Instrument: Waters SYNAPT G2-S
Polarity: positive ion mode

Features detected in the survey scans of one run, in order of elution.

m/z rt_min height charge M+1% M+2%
531.273 12.33 3.3e3 1 28 -
619.439 12.33 2.7e3 1 37 -
576.332 12.33 1.3e3 - - -
137.083 12.33 1.3e3 - - -
753.586 12.33 1.1e3 - - -
182.191 12.33 1.1e3 - - -
259.169 12.33 1.1e3 - - -
445.170 12.33 1.0e3 - - -
822.628 12.33 9.1e2 - - -
247.169 12.33 8.3e2 - - -
795.604 12.33 8.1e2 - - -
219.137 12.33 7.8e2 - - -
575.412 12.35 4.8e3 1 26 -
475.323 12.35 9.5e2 - - -
718.572 12.35 7.0e2 - - -
591.387 12.35 6.9e2 - - -
357.802 12.35 5.0e2 - - -
553.256 12.36 3.2e3 1 37 -
695.392 12.36 3.0e3 1 56 -
569.230 12.36 2.8e3 - - -
679.417 12.36 2.8e3 - - -
731.604 12.36 1.7e3 1 55 -
554.462 12.36 8.2e2 - - -
570.458 12.36 7.8e2 - - -
758.561 12.36 7.2e2 - - -
599.498 12.36 6.6e2 - - -
787.599 12.36 6.3e2 - - -
256.263 12.38 4.0e3 - - -
785.654 12.38 1.7e3 - - -
526.431 12.38 1.6e3 - - -
547.360 12.38 1.4e3 - - -
165.114 12.38 1.2e3 - - -
807.634 12.38 9.5e2 - - -
413.323 12.38 7.2e2 - - -
181.145 12.38 6.8e2 - - -
175.098 12.38 6.0e2 - - -
371.818 12.38 5.7e2 - - -
358.643 12.40 7.2e3 2 41 -
682.363 12.40 6.2e3 - - -
680.346 12.40 5.0e3 - - -
350.654 12.40 4.0e3 2 56 -
636.297 12.40 2.8e3 - - -
746.584 12.40 2.7e3 - - -
380.172 12.40 2.5e3 - - -
503.334 12.40 1.3e3 - - -
770.601 12.40 8.2e2 - - -
391.300 12.40 6.0e2 - - -
272.944 12.40 5.5e2 - - -
297.241 12.40 5.0e2 - - -
717.245 12.42 2.2e3 - - -
465.379 12.42 1.3e3 - - -
421.353 12.42 1.2e3 - - -
389.301 12.42 1.1e3 - - -
429.257 12.42 1.0e3 - - -
610.516 12.42 7.6e2 - - -
398.340 12.42 5.7e2 - - -
196.155 12.42 5.5e2 - - -
399.308 12.43 7.7e3 1 18 -
559.417 12.43 4.8e3 1 30 -
299.294 12.43 2.1e3 - - -
620.597 12.43 5.5e2 - - -
162.102 12.43 5.2e2 - - -
237.221 12.45 5.6e3 1 18 -
311.255 12.45 2.7e3 - - -
219.211 12.45 2.6e3 - - -
318.228 12.45 1.5e3 - - -
299.196 12.45 1.3e3 - - -
794.603 12.47 1.4e3 - - -
947.199 12.47 1.2e3 - - -
427.242 12.47 8.0e2 - - -
813.533 12.47 7.6e2 1 73 -
617.513 12.47 7.6e2 - - -
348.275 12.47 7.4e2 - - -
440.274 12.47 6.1e2 - - -
811.667 12.48 1.9e3 - - -
773.622 12.48 8.8e2 - - -
531.396 12.48 8.3e2 - - -
139.098 12.48 6.5e2 - - -
146.980 12.48 5.1e2 - - -
418.261 12.48 5.0e2 - - -
269.226 12.51 8.1e3 - - -
343.194 12.51 5.5e3 - - -
221.153 12.51 4.2e3 - - -
361.167 12.51 4.2e3 - - -
235.169 12.51 2.7e3 - - -
485.186 12.51 2.0e3 - - -
359.167 12.51 1.8e3 - - -
207.138 12.51 1.3e3 - - -
385.331 12.51 8.7e2 - - -
135.117 12.51 7.7e2 - - -
337.235 12.53 2.0e3 - - -
787.665 12.53 8.9e2 - - -
770.508 12.53 8.3e2 - - -
154.134 12.53 6.7e2 - - -
725.480 12.55 2.8e3 1 36 -
313.273 12.55 2.2e3 - - -
609.376 12.55 1.8e3 - - -
747.584 12.55 1.2e3 - - -
705.510 12.55 8.3e2 - - -
720.540 12.55 8.3e2 - - -
